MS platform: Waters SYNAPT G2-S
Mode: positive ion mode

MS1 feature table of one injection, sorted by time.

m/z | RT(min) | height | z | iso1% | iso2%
267.077 | 1.04 | 1.1e3 | - | - | -
213.124 | 1.04 | 1.1e3 | - | - | -
360.032 | 1.04 | 1.1e3 | - | - | -
276.072 | 1.04 | 9.5e2 | - | - | -
168.981 | 1.04 | 8.1e2 | - | - | -
198.074 | 1.10 | 2.1e3 | - | - | -
213.087 | 1.10 | 1.7e3 | - | - | -
222.038 | 1.10 | 1.7e3 | - | - | -
203.050 | 1.10 | 1.6e3 | - | - | -
150.038 | 1.10 | 1.3e3 | - | - | -
281.074 | 1.10 | 6.0e2 | - | - | -
344.134 | 1.10 | 5.8e2 | - | - | -
193.930 | 1.10 | 5.1e2 | - | - | -
140.986 | 1.10 | 3.6e2 | - | - | -
401.067 | 1.10 | 3.4e2 | - | - | -
169.097 | 1.18 | 2.1e3 | - | - | -
169.048 | 1.18 | 2.0e3 | - | - | -
253.116 | 1.18 | 1.9e3 | - | - | -
300.051 | 1.18 | 1.5e3 | 1 | 26 | -
229.032 | 1.18 | 1.3e3 | - | - | -
182.997 | 1.18 | 1.2e3 | - | - | -
165.016 | 1.18 | 9.3e2 | - | - | -
294.103 | 1.18 | 7.4e2 | - | - | -
243.170 | 1.18 | 5.3e2 | - | - | -
273.059 | 1.24 | 1.5e3 | - | - | -
167.082 | 1.24 | 1.4e3 | - | - | -
149.071 | 1.24 | 1.2e3 | - | - | -
369.077 | 1.24 | 9.4e2 | - | - | -
164.929 | 1.24 | 7.1e2 | - | - | -
310.128 | 1.24 | 6.5e2 | - | - | -
170.996 | 1.24 | 4.2e2 | - | - | -
143.082 | 1.31 | 1.7e3 | - | - | -
185.042 | 1.31 | 1.5e3 | - | - | -
151.061 | 1.31 | 1.5e3 | - | - | -
177.958 | 1.31 | 6.3e2 | - | - | -
141.959 | 1.31 | 4.2e2 | - | - | -
107.049 | 1.31 | 4.0e2 | - | - | -
189.043 | 1.37 | 2.0e3 | - | - | -
187.058 | 1.37 | 1.8e3 | - | - | -
359.036 | 1.37 | 1.6e3 | - | - | -
140.082 | 1.37 | 1.1e3 | - | - | -
381.017 | 1.37 | 7.4e2 | - | - | -
413.264 | 1.37 | 7.0e2 | - | - | -
221.040 | 1.37 | 6.6e2 | - | - | -
135.055 | 1.37 | 5.9e2 | - | - | -
265.036 | 1.37 | 5.0e2 | - | - | -
140.046 | 1.37 | 4.6e2 | - | - | -
459.135 | 1.37 | 3.9e2 | - | - | -
179.081 | 1.37 | 3.6e2 | - | - | -
139.039 | 1.37 | 3.4e2 | - | - | -
191.941 | 1.45 | 6.9e2 | - | - | -
136.049 | 1.45 | 6.5e2 | - | - | -
209.928 | 1.45 | 3.0e2 | - | - | -
279.094 | 1.51 | 2.0e3 | 1 | 23 | -
195.912 | 1.51 | 1.4e3 | - | - | -
190.933 | 1.51 | 1.2e3 | - | - | -
137.988 | 1.51 | 1.1e3 | - | - | -
268.910 | 1.51 | 1.0e3 | - | - | -
151.923 | 1.51 | 7.1e2 | - | - | -
164.986 | 1.51 | 6.9e2 | - | - | -
112.956 | 1.51 | 6.2e2 | - | - | -
208.943 | 1.51 | 5.9e2 | - | - | -
126.971 | 1.51 | 5.3e2 | - | - | -
158.961 | 1.51 | 5.0e2 | - | - | -
204.033 | 1.51 | 5.0e2 | - | - | -
110.009 | 1.51 | 3.8e2 | - | - | -
242.012 | 1.51 | 3.8e2 | - | - | -
196.134 | 1.57 | 1.6e3 | - | - | -
155.082 | 1.57 | 1.4e3 | - | - | -
190.046 | 1.57 | 8.6e2 | - | - | -
242.046 | 1.65 | 2.1e3 | - | - | -
113.964 | 1.65 | 1.6e3 | - | - | -
350.085 | 1.65 | 1.2e3 | - | - | -
199.059 | 1.78 | 2.0e3 | - | - | -
178.050 | 1.78 | 2.0e3 | - | - | -
100.076 | 1.78 | 1.9e3 | - | - | -
158.060 | 1.78 | 1.9e3 | - | - | -
191.081 | 1.78 | 1.9e3 | - | - | -
168.102 | 1.78 | 1.4e3 | - | - | -
370.114 | 1.84 | 1.9e3 | - | - | -
288.086 | 1.84 | 1.9e3 | - | - | -
241.069 | 1.84 | 1.8e3 | - | - | -
229.067 | 1.93 | 2.2e3 | - | - | -
410.146 | 1.93 | 2.1e3 | - | - | -
412.123 | 1.93 | 2.0e3 | - | - | -
236.128 | 1.93 | 1.9e3 | - | - | -
155.070 | 1.93 | 1.9e3 | - | - | -
161.072 | 1.93 | 1.7e3 | - | - | -
394.111 | 1.93 | 1.7e3 | - | - | -
290.102 | 1.99 | 2.2e3 | - | - | -
285.092 | 1.99 | 2.1e3 | - | - | -
278.102 | 1.99 | 2.1e3 | - | - | -
169.050 | 1.99 | 2.1e3 | - | - | -
411.125 | 1.99 | 2.1e3 | - | - | -
246.075 | 1.99 | 1.8e3 | - | - | -
278.138 | 1.99 | 1.4e3 | - | - | -
301.087 | 1.99 | 1.3e3 | - | - | -
291.085 | 1.99 | 1.2e3 | - | - | -
380.097 | 1.99 | 1.2e3 | - | - | -
265.068 | 2.05 | 2.1e3 | - | - | -
